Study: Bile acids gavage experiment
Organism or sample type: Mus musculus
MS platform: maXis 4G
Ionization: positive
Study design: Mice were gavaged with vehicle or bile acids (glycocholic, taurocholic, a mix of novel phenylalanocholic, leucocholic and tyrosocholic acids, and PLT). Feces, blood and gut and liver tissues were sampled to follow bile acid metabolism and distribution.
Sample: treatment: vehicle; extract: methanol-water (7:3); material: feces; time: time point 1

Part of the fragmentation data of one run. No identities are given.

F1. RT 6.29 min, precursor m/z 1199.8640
- 413.2634,814
- 414.2722,224
- 415.2791,999
- 416.2377,50
- 416.2862,164
- 419.1778,48
- 433.2898,192
- 434.2989,93
- 805.4589,45
- 805.5649,70
- 806.5665,85
- 807.5754,604
- 808.5775,374
- 809.5895,95

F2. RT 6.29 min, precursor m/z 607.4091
- 122.1120,48
- 135.1219,57
- 181.1233,44
- 215.1793,44
- 223.1680,43
- 243.2176,63
- 339.2700,72
- 357.2776,999
- 358.2781,429
- 410.2691,42
- 411.2641,66
- 411.7665,43
- 413.2793,46
- 429.2370,57
- 431.2398,79
- 447.2448,84
- 448.2455,71
- 449.2699,53
- 558.2832,58
- 579.2214,54
- 604.3186,69
- 605.3514,58

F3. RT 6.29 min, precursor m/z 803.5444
- 355.2599,66
- 357.2753,326
- 358.2832,67
- 373.2712,48
- 408.3073,70
- 410.3225,42
- 413.2642,999
- 414.2669,195
- 415.2799,645
- 433.2853,111

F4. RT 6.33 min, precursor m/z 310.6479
- 93.0745,136
- 119.0887,137
- 151.1150,92
- 158.1095,101
- 159.1138,75
- 161.1321,185
- 173.1318,122
- 199.1459,92
- 213.1656,145
- 222.0422,134
- 230.0109,234
- 238.0415,275
- 240.0553,210
- 248.0243,235
- 249.1675,94
- 254.2006,75
- 266.0327,999
- 267.0331,242
- 268.0462,96
- 282.0096,73
- 284.0463,136
- 291.1958,74

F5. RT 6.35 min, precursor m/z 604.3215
- 214.0471,999
- 215.0517,109
- 413.2637,326
- 414.2686,75
- 431.2726,46
- 604.3188,511

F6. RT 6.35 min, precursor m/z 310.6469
- 107.0903,60
- 133.1048,49
- 159.1199,77
- 186.0178,69
- 186.1410,83
- 187.1512,111
- 197.1384,59
- 199.1487,54
- 202.0148,57
- 220.0361,51
- 222.0430,170
- 230.0097,96
- 238.0379,268
- 240.0534,362
- 248.0212,168
- 249.0284,56
- 266.0317,999
- 267.0380,90
- 282.0903,51
- 284.0412,171
- 285.0396,57
- 309.1276,71

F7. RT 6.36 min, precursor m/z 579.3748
- 145.1065,41
- 146.0624,999
- 159.0946,43
- 174.0553,364
- 184.0738,105
- 188.0716,64
- 192.0656,797
- 205.0995,63
- 209.1315,41
- 213.1613,58
- 245.1525,85
- 337.2489,59
- 355.2620,550
- 356.2660,51

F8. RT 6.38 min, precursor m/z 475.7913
- 104.1113,403
- 175.1143,92
- 177.0550,90
- 184.0735,999
- 240.0976,404
- 280.1503,267
- 296.0500,89
- 315.0779,110
- 337.2081,95
- 337.2678,165
- 415.2836,171
- 416.2685,89
- 431.2415,342
- 447.2360,283
- 448.2332,136
- 449.2517,493
- 450.2663,243
- 455.2018,110
- 465.2451,152
- 467.2665,466
- 468.2596,131
- 473.2045,121

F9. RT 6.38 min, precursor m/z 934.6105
- 104.1124,119
- 483.2454,101
- 542.3193,999
- 543.3222,233
- 544.3303,68

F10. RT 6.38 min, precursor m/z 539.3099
- 104.1110,486
- 483.2457,999
- 484.2491,72

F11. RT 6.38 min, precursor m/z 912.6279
- 104.1128,141
- 184.0759,133
- 520.3396,999
- 521.3423,274
- 522.3502,52
- 542.3261,135

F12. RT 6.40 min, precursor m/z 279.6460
- 95.0909,75
- 104.1119,490
- 105.0768,82
- 112.9969,143
- 121.1039,61
- 125.0028,147
- 133.1037,72
- 162.9477,63
- 163.0179,78
- 167.0237,84
- 172.9520,71
- 180.9584,68
- 184.0749,999
- 185.0793,108
- 190.9669,197
- 192.9569,111
- 198.9702,143
- 210.9668,116
- 216.9772,234
- 228.9794,87
- 240.1010,91
- 244.0295,73

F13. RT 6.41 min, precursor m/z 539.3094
- 85.1061,49
- 86.1014,81
- 104.1115,258
- 105.1148,68
- 146.9865,60
- 153.1249,41
- 159.0811,46
- 179.0697,46
- 310.1638,40
- 337.2611,64
- 426.3364,41
- 483.2460,999
- 487.3477,45
- 519.3389,51
- 537.3214,55
- 539.3083,99

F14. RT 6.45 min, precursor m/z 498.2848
- 95.0879,81
- 108.0186,108
- 108.0912,71
- 135.0064,116
- 158.1090,69
- 159.1138,92
- 165.0961,81
- 184.0744,999
- 185.0715,163
- 185.1281,68
- 188.0330,66
- 200.0186,66
- 201.1646,68
- 208.0629,89
- 213.1629,91
- 221.1534,78
- 226.1675,73
- 240.1953,68
- 248.0893,95
- 303.1165,73
- 319.2369,85
- 495.3120,69

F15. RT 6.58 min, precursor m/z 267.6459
- 86.0990,70
- 104.1111,380
- 112.9959,108
- 121.1071,68
- 125.0022,188
- 131.0063,202
- 149.0118,119
- 162.9460,103
- 167.0262,140
- 172.9512,78
- 184.0735,999
- 185.0776,61
- 190.9625,280
- 192.9570,60
- 198.9669,83
- 208.0074,71
- 210.9643,108
- 216.9817,386
- 228.9814,148
- 240.1008,73
- 246.9920,77
- 258.0469,120

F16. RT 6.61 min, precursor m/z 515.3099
- 104.1111,620
- 136.0816,51
- 142.9441,45
- 146.9868,67
- 151.1520,52
- 162.1217,55
- 193.2038,52
- 197.0747,48
- 218.9301,48
- 245.0666,54
- 311.1458,52
- 313.2720,89
- 357.2727,50
- 414.2597,51
- 416.2712,47
- 449.2563,103
- 451.2887,63
- 459.2469,999
- 460.2605,139
- 467.2672,126
- 513.3073,182
- 513.3608,102

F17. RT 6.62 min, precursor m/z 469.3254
- 85.0283,52
- 98.9862,141
- 119.0932,73
- 174.9933,56
- 183.1200,65
- 184.0742,56
- 189.1244,62
- 191.1481,67
- 208.0422,52
- 212.1662,55
- 226.2109,52
- 244.1801,69
- 257.1196,59
- 258.0473,84
- 299.2613,68
- 306.2092,57
- 356.7927,55
- 382.2765,55
- 424.1544,52
- 437.1423,69
- 467.2957,52
- 469.3261,999

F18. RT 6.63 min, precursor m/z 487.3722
- 82.0778,617
- 85.0395,861
- 107.0882,617
- 125.1349,609
- 161.1014,780
- 162.0415,617
- 183.1173,617
- 185.1324,861
- 197.1415,634
- 251.0307,682
- 251.0968,601
- 253.1580,674
- 261.1078,585
- 279.2361,577
- 332.0923,560
- 411.2147,820
- 421.1599,634
- 437.3408,999
- 439.2334,560
- 440.2271,601
- 467.2503,739
- 484.2985,804

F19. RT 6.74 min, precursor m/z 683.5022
- 123.0839,37
- 137.0674,28
- 146.9841,29
- 150.1024,33
- 157.1047,29
- 180.0987,33
- 191.1346,30
- 267.1789,29
- 287.1476,26
- 295.1838,29
- 312.2193,30
- 351.2502,32
- 352.2503,29
- 353.2568,29
- 417.2458,27
- 427.2798,27
- 522.3448,39
- 559.7219,28
- 584.2058,28
- 638.2771,29
- 681.4821,46
- 683.5012,999

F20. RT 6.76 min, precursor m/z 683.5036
- 173.0951,23
- 185.0495,24
- 193.0943,23
- 195.1378,32
- 196.1365,27
- 209.0777,37
- 228.0591,28
- 264.2348,26
- 277.1685,29
- 278.9509,28
- 279.2296,27
- 289.1786,35
- 330.2398,23
- 332.2396,24
- 336.1544,26
- 352.2515,24
- 353.3175,31
- 381.2051,28
- 462.2177,23
- 500.1775,29
- 681.4744,24
- 683.5015,999

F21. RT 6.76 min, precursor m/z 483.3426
- 86.1044,117
- 104.1095,248
- 125.0049,169
- 136.9336,55
- 149.1284,50
- 159.1187,52
- 173.0262,71
- 181.0290,280
- 182.0313,113
- 184.0739,705
- 185.0744,57
- 195.1450,48
- 213.1612,61
- 240.0970,59
- 241.0983,53
- 257.2448,56
- 313.2730,310
- 314.2747,129
- 339.2907,52
- 480.3420,126
- 481.3346,54
- 483.3425,999

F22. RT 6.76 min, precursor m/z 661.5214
- 95.0911,63
- 109.1033,70
- 110.1069,54
- 121.1050,48
- 151.1174,46
- 179.1474,73
- 243.2059,95
- 261.2188,215
- 262.2222,59
- 279.2301,999
- 280.2323,153
- 297.2405,251
- 298.2415,55
- 311.2568,69
- 353.1907,46
- 542.2587,46
- 560.3057,41

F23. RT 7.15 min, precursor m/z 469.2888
- 97.0260,55
- 98.9892,949
- 108.0898,52
- 119.0889,67
- 128.0717,49
- 135.1205,55
- 137.0016,46
- 147.1179,45
- 148.1273,47
- 155.0136,999
- 173.0201,113
- 175.0394,47
- 203.1430,51
- 229.0219,57
- 247.1275,51
- 253.1402,64
- 255.0805,53
- 264.2602,57
- 324.0427,45
- 325.1210,61
- 429.3029,113
- 467.1717,51

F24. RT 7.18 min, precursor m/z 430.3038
- 89.0650,430
- 97.0723,620
- 104.0527,324
- 115.0398,999
- 133.1019,324
- 145.1064,586
- 147.1200,352
- 151.1134,452
- 161.1326,324
- 165.0226,368
- 172.9517,374
- 173.1030,340
- 174.1429,564
- 189.0775,324
- 203.1433,363
- 212.0367,480
- 245.1389,368
- 254.2000,391
- 314.1660,340
- 337.1770,335
- 347.3084,385
- 413.3610,340

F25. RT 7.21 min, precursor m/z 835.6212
- 110.1065,47
- 182.1303,42
- 184.0769,112
- 195.1356,57
- 268.0521,47
- 359.2939,114
- 399.2889,89
- 421.2186,45
- 427.3234,54
- 429.3153,999
- 430.3247,138
- 451.2641,98
- 453.2717,51
- 457.2908,70
- 457.3368,165
- 458.3304,110
- 459.3411,66
- 461.2501,56
- 541.3386,44
- 793.5692,48
- 795.5226,44
- 805.4406,49

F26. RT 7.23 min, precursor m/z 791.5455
- 184.0779,155
- 359.2944,85
- 360.2910,56
- 399.2855,48
- 415.2471,126
- 429.3144,53
- 433.2615,306
- 434.2675,95
- 451.2710,999
- 452.2699,427
- 453.2741,68
- 773.5375,70
- 791.5505,300

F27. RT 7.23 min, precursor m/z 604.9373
- 111.0893,67
- 135.1190,124
- 151.0850,78
- 158.9963,70
- 161.1363,78
- 163.1477,126
- 177.1686,72
- 191.1426,73
- 209.1519,114
- 223.1701,85
- 249.1858,82
- 263.1997,167
- 324.2778,74
- 341.2815,189
- 357.2766,127
- 359.2973,999
- 360.2920,307
- 415.2380,137
- 416.2510,119
- 433.2559,154
- 603.3089,82
- 603.3539,69

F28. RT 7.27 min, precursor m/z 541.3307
- 95.0913,60
- 121.1071,61
- 128.0826,62
- 135.1190,55
- 144.9349,54
- 147.1586,61
- 198.9731,220
- 255.0199,61
- 283.2572,77
- 308.0906,53
- 321.2295,61
- 325.0903,60
- 340.2904,63
- 350.1986,58
- 354.2647,68
- 373.2213,57
- 411.3243,51
- 433.2774,52
- 480.4715,65
- 497.3501,103
- 498.3609,167
- 541.3347,999

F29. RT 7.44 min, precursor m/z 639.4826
- 321.2112,59
- 339.2172,648
- 340.2227,132
- 357.2289,999
- 358.2324,206
- 375.2394,512
- 376.2434,99
- 639.4832,140

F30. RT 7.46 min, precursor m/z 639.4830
- 123.0456,42
- 133.0899,48
- 319.2256,43
- 321.2085,92
- 323.2505,59
- 339.2214,543
- 340.2258,110
- 341.2002,41
- 345.2363,328
- 346.2701,334
- 347.2138,58
- 347.2731,64
- 357.2295,999
- 358.2299,185
- 375.2406,679
- 376.2448,115
- 542.2477,260
- 543.2518,65
- 637.3622,49
- 639.4865,742

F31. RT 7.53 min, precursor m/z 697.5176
- 133.0867,12
- 151.1153,8
- 184.0737,9
- 197.1055,8
- 235.1432,8
- 280.2323,8
- 281.1325,8
- 287.0146,8
- 295.1418,8
- 333.1677,7
- 346.2612,9
- 383.1411,8
- 385.2548,9
- 511.3825,7
- 548.9557,8
- 563.2626,11
- 587.3132,7
- 605.2830,8
- 656.1938,15
- 695.2815,12
- 695.4534,7
- 697.5198,999

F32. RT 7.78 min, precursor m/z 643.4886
- 133.0901,62
- 147.1034,46
- 149.0231,46
- 173.1285,59
- 202.9910,51
- 219.1311,52
- 235.1333,62
- 239.1276,46
- 288.9207,71
- 333.2392,999
- 334.2414,217
- 336.2864,118
- 463.9306,51
- 464.2590,64
- 542.2601,87
- 543.2460,58
- 557.2456,58
- 626.3328,46

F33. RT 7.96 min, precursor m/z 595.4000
- 135.1203,43
- 180.1101,57
- 199.1486,44
- 233.0785,41
- 275.1604,47
- 317.1785,585
- 318.1799,122
- 335.1882,999
- 336.1927,110
- 462.2627,76
- 464.2747,47

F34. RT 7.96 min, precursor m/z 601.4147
- 109.1086,65
- 126.0581,41
- 128.1140,55
- 148.0068,128
- 183.0497,43
- 205.1864,43
- 249.1364,43
- 252.1259,47
- 265.0474,79
- 280.1455,56
- 323.1964,999
- 324.1941,231
- 361.1225,41
- 362.2416,42
- 486.2555,81

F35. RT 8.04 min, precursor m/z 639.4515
- 135.0070,68
- 142.9381,90
- 149.0107,89
- 151.1138,70
- 161.1101,62
- 180.1073,61
- 184.0687,68
- 189.1302,61
- 229.1643,61
- 237.1569,78
- 277.2155,89
- 323.1900,74
- 327.1795,69
- 331.2229,999
- 332.2241,100
- 349.2760,66
- 440.8801,65
- 451.2814,71
- 521.2885,66
- 526.2629,66
- 542.2538,134
- 543.2369,82

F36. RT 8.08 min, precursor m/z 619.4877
- 101.0627,154
- 105.0789,154
- 119.0888,181
- 135.0908,156
- 148.0083,258
- 175.0429,152
- 207.1076,160
- 231.1204,147
- 271.2141,216
- 290.1133,158
- 307.2242,999
- 308.2222,175
- 332.2344,166
- 333.2375,172
- 336.2606,243
- 337.1540,150
- 396.2528,220
- 477.9942,247
- 486.2542,152
- 503.3079,193
- 504.2683,245
- 539.9870,154

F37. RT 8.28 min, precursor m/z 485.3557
- 133.1025,64
- 150.1386,48
- 164.9921,46
- 167.1001,46
- 173.0180,70
- 187.0678,73
- 228.2410,48
- 230.9198,44
- 278.1856,50
- 279.2009,50
- 313.2834,64
- 315.2325,44
- 321.2751,335
- 322.2701,164
- 343.1904,67
- 349.2133,57
- 408.2269,50
- 485.3595,999

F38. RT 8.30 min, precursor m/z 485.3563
- 109.1070,32
- 151.0754,44
- 163.0509,28
- 166.0925,47
- 167.0988,50
- 181.1340,32
- 182.1026,31
- 186.0678,38
- 187.0734,61
- 197.0853,34
- 221.0473,31
- 229.2038,40
- 246.2451,30
- 303.0753,32
- 313.2679,41
- 321.2751,557
- 322.2787,131
- 349.2071,64
- 350.2227,28
- 400.1427,30
- 483.3857,37
- 485.3575,999

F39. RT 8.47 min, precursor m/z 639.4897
- 89.0658,53
- 137.1257,44
- 175.1352,47
- 179.0715,45
- 183.0994,55
- 193.1014,53
- 193.1197,67
- 193.1443,54
- 195.1280,45
- 246.1407,45
- 265.1133,64
- 317.0268,52
- 323.1442,125
- 325.1273,51
- 325.2088,999
- 326.2141,297
- 327.1768,47
- 337.2693,171
- 367.1662,48
- 542.2463,63
- 637.3628,60
- 637.4343,54

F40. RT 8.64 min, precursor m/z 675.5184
- 89.0646,60
- 104.0810,63
- 127.0830,45
- 147.1030,63
- 161.1196,75
- 175.1376,42
- 177.1103,100
- 305.1350,46
- 335.2529,999
- 336.1892,40
- 336.2568,207
- 339.2875,66
- 363.2480,432
- 364.2542,58
- 366.1607,40
- 673.4468,55

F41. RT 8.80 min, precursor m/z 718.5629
- 73.0380,53
- 89.0628,60
- 101.0639,76
- 101.0986,59
- 133.0912,232
- 145.0919,55
- 147.1047,140
- 148.1053,59
- 161.1207,61
- 175.1292,54
- 177.1190,82
- 179.0682,51
- 184.0754,999
- 185.0760,159
- 191.1270,100
- 209.0773,58
- 213.1123,52
- 227.1251,69
- 263.1809,75
- 285.1686,49
- 535.3229,47
- 588.6656,57

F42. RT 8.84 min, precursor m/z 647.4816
- 101.0681,41
- 143.1135,53
- 152.0794,42
- 199.0985,69
- 209.0623,42
- 264.2695,42
- 271.1519,54
- 333.2364,186
- 337.1604,50
- 337.2328,999
- 338.2362,151
- 339.2193,56
- 351.2485,49
- 362.2084,50
- 367.2386,120
- 552.2410,44
- 607.3550,49
- 645.4043,45
- 645.4761,99
- 647.4841,193

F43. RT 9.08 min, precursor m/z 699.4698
- 89.0656,77
- 109.1070,95
- 133.0870,164
- 147.1013,70
- 177.1092,87
- 184.0748,125
- 191.1263,328
- 205.1419,157
- 221.1357,95
- 235.1519,76
- 267.1114,139
- 275.0007,75
- 295.1798,68
- 296.6941,73
- 313.2709,104
- 339.1835,68
- 339.2875,999
- 340.2941,226
- 362.9307,75
- 385.2481,168
- 462.2993,88
- 561.5226,157

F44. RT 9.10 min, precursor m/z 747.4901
- 101.1012,92
- 131.0771,77
- 131.1120,77
- 133.0872,151
- 145.1246,79
- 147.1058,240
- 159.1396,122
- 177.1139,358
- 184.0751,999
- 191.1296,177
- 194.1194,79
- 195.1201,96
- 221.1422,85
- 253.9670,77
- 267.2677,82
- 271.1515,88
- 279.1694,77
- 369.2287,96
- 385.2330,180
- 431.2614,114
- 606.5571,82
- 614.8217,96

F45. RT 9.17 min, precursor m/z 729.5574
- 89.0612,90
- 103.0797,41
- 115.0795,86
- 133.0895,151
- 159.1418,76
- 161.1171,45
- 175.1186,55
- 177.1188,133
- 184.0737,999
- 185.0743,70
- 211.0840,47
- 213.1180,40
- 221.1408,67
- 227.1275,49
- 337.2686,47
- 339.2863,359
- 340.2857,92
- 363.2945,68
- 381.2480,44
- 420.9882,43
- 431.2604,63

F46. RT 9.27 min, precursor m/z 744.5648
- 101.0642,143
- 129.0958,90
- 133.0878,291
- 153.1013,85
- 167.9827,93
- 177.1126,131
- 184.0738,999
- 187.1159,94
- 191.1269,279
- 205.1476,177
- 213.1130,78
- 226.9592,86
- 249.1704,115
- 271.1466,79
- 279.2343,79
- 295.1140,87
- 309.1374,80
- 329.1906,90
- 359.2000,89
- 403.2270,93
- 567.3526,92
- 603.5146,104

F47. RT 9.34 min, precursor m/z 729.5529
- 87.0532,105
- 89.0687,64
- 94.0746,46
- 101.0630,95
- 129.0910,65
- 133.0887,179
- 145.0898,53
- 145.1261,77
- 147.1014,198
- 163.1334,51
- 177.1108,80
- 184.0491,70
- 184.0744,999
- 199.0947,75
- 205.1473,106
- 213.1122,51
- 223.1350,48
- 224.1442,48
- 227.1304,62
- 321.2483,50
- 339.2863,226
- 726.5353,48

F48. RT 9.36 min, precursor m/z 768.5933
- 89.0657,211
- 117.0950,104
- 131.1003,88
- 133.0931,229
- 145.1241,80
- 147.1085,227
- 159.1411,140
- 161.1197,159
- 177.1139,221
- 184.0746,999
- 191.1320,339
- 203.1642,134
- 217.1356,79
- 249.1695,252
- 279.1723,87
- 489.2923,130
- 627.5353,163
- 629.5383,81
- 629.5714,126
- 766.5417,79
- 766.5851,79
- 768.5853,159

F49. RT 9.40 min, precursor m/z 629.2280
- 123.0421,45
- 134.9973,48
- 151.1510,63
- 208.1650,44
- 251.0850,50
- 261.1488,48
- 279.1878,45
- 299.0714,42
- 300.1119,48
- 331.0200,45
- 331.1021,999
- 332.1050,133
- 333.2474,41
- 343.1000,361
- 344.1000,62
- 627.4191,45

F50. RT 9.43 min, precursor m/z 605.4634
- 107.0743,369
- 177.1220,428
- 180.0782,410
- 191.1297,363
- 192.1524,345
- 200.9504,553
- 218.1463,416
- 249.2655,476
- 277.2112,369
- 279.2366,369
- 307.2224,999
- 309.1308,761
- 422.7785,363
- 494.8229,351

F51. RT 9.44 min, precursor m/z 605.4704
- 89.0599,28
- 99.0485,33
- 101.0595,33
- 103.0728,26
- 131.0910,23
- 137.1385,33
- 145.1084,26
- 159.1451,26
- 184.8887,28
- 203.1597,24
- 240.9198,30
- 268.9623,35
- 277.1385,46
- 307.2233,423
- 308.2225,96
- 321.2417,210
- 322.2422,69
- 355.8240,26
- 373.2334,30
- 375.3286,25
- 602.5560,25
- 605.4730,999

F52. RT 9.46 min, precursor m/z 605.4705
- 307.2228,552
- 308.2321,93
- 321.2391,216
- 322.2432,80
- 603.4105,42
- 605.4722,999

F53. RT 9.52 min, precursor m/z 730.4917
- 87.0495,65
- 89.0656,64
- 133.0885,45
- 147.1029,50
- 177.1135,78
- 184.0753,999
- 191.1264,49
- 205.1439,83
- 213.1110,52
- 227.1276,46
- 245.1602,41
- 339.2868,158
- 365.3106,55
- 390.2726,75
- 587.5414,41

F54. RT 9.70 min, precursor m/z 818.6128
- 101.0649,70
- 103.0773,74
- 117.0924,62
- 133.0891,104
- 147.1046,109
- 161.1209,59
- 177.1141,178
- 184.0734,674
- 185.0815,55
- 189.1505,100
- 191.1299,194
- 194.1238,61
- 203.1631,75
- 205.1468,62
- 213.1145,93
- 217.1856,67
- 227.1242,62
- 270.9778,51
- 360.3236,94
- 481.2816,999
- 482.2853,328
- 483.2807,66

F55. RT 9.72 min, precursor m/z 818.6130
- 89.0647,222
- 101.0612,77
- 129.0949,98
- 133.0883,231
- 145.1245,86
- 147.1031,289
- 157.1099,82
- 177.1175,190
- 184.0753,979
- 185.0806,83
- 191.1304,262
- 199.0947,96
- 203.1616,72
- 249.1689,92
- 269.1390,91
- 314.9991,75
- 404.2256,75
- 417.2401,96
- 447.2710,102
- 481.2806,999
- 482.2834,377
- 695.4466,85

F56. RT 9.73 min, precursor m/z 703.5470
- 89.0671,109
- 133.0888,194
- 177.1102,96
- 183.1011,77
- 184.0743,141
- 189.1499,86
- 191.1298,127
- 195.1275,82
- 197.0814,77
- 226.9493,113
- 234.1791,79
- 279.2621,100
- 313.2697,143
- 339.2881,999
- 340.2889,232
- 341.2914,79
- 364.2593,285
- 365.2470,78
- 367.1734,80
- 390.2706,75
- 561.5180,164
- 564.5442,86

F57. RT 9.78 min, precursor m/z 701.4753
- 133.0884,107
- 145.1225,101
- 159.1392,88
- 169.0856,103
- 177.1123,79
- 184.0770,85
- 191.1146,120
- 199.0878,89
- 213.1123,92
- 227.1155,89
- 260.1617,92
- 313.2785,110
- 339.2902,999
- 340.2910,230
- 364.2625,165
- 365.2649,98
- 375.2301,81
- 404.2285,124
- 462.2969,89
- 463.2946,87
- 561.5292,151
- 563.5362,133

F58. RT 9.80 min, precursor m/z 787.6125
- 103.0817,82
- 129.0947,70
- 131.0749,61
- 133.0871,227
- 147.1055,169
- 157.1246,80
- 159.1367,75
- 177.1140,152
- 184.0756,999
- 185.0738,78
- 191.1300,242
- 199.0974,68
- 203.1684,58
- 205.1438,75
- 213.1054,79
- 221.1343,59
- 227.1277,54
- 231.1391,65
- 235.1524,129
- 783.5763,79
- 784.5758,120
- 785.5637,67

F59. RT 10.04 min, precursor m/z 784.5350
- 133.0852,169
- 177.1168,200
- 184.0731,718
- 191.1305,134
- 195.1204,75
- 205.1469,251
- 226.9506,141
- 228.1298,96
- 235.1540,75
- 237.1066,87
- 243.1548,75
- 249.1733,112
- 368.8803,99
- 369.7338,77
- 647.2588,81
- 692.7931,83
- 723.4968,112
- 724.4852,75
- 725.4559,89
- 781.3626,75
- 782.3965,78
- 782.5628,999

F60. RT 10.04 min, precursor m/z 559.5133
- 123.0480,39
- 132.9925,32
- 135.0044,95
- 150.9815,35
- 158.9676,113
- 162.0544,37
- 176.0602,67
- 205.1191,35
- 216.9230,78
- 217.0073,32
- 235.1199,36
- 237.0701,35
- 240.9155,126
- 302.0998,35
- 308.9043,80
- 313.2015,34
- 330.8841,47
- 355.2903,32
- 361.1695,34
- 559.5128,999

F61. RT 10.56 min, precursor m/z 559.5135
- 90.9814,67
- 125.0606,53
- 135.0151,65
- 158.9645,76
- 165.0415,52
- 216.9268,99
- 219.0327,45
- 221.1166,50
- 226.9491,152
- 227.9489,50
- 259.1180,57
- 308.9029,89
- 311.1577,56
- 354.0748,46
- 364.1955,49
- 376.8908,56
- 493.2336,51
- 557.4500,57
- 559.5126,999

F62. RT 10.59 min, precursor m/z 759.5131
- 149.1359,77
- 157.1253,107
- 175.1337,113
- 177.1159,120
- 184.0751,999
- 185.0809,94
- 199.0994,98
- 213.1082,87
- 215.1398,86
- 226.9497,108
- 233.0709,74
- 270.9857,98
- 294.9370,97
- 313.2038,86
- 323.1604,75
- 362.9208,96
- 450.2831,80
- 621.4178,79
- 697.5130,75
- 756.5532,172
- 757.5505,97
- 757.5892,153

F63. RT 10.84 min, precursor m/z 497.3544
- 90.9810,269
- 123.0488,81
- 133.0258,999
- 158.9664,277
- 177.0889,44
- 181.0843,45
- 197.1087,41
- 210.0783,44
- 226.9511,163
- 231.1173,46
- 237.1123,107
- 241.0405,46
- 253.1071,45
- 253.1448,50
- 255.1576,50
- 278.1847,41
- 309.1498,50
- 364.2927,45
- 409.3058,174
- 437.2742,57
- 495.5584,46
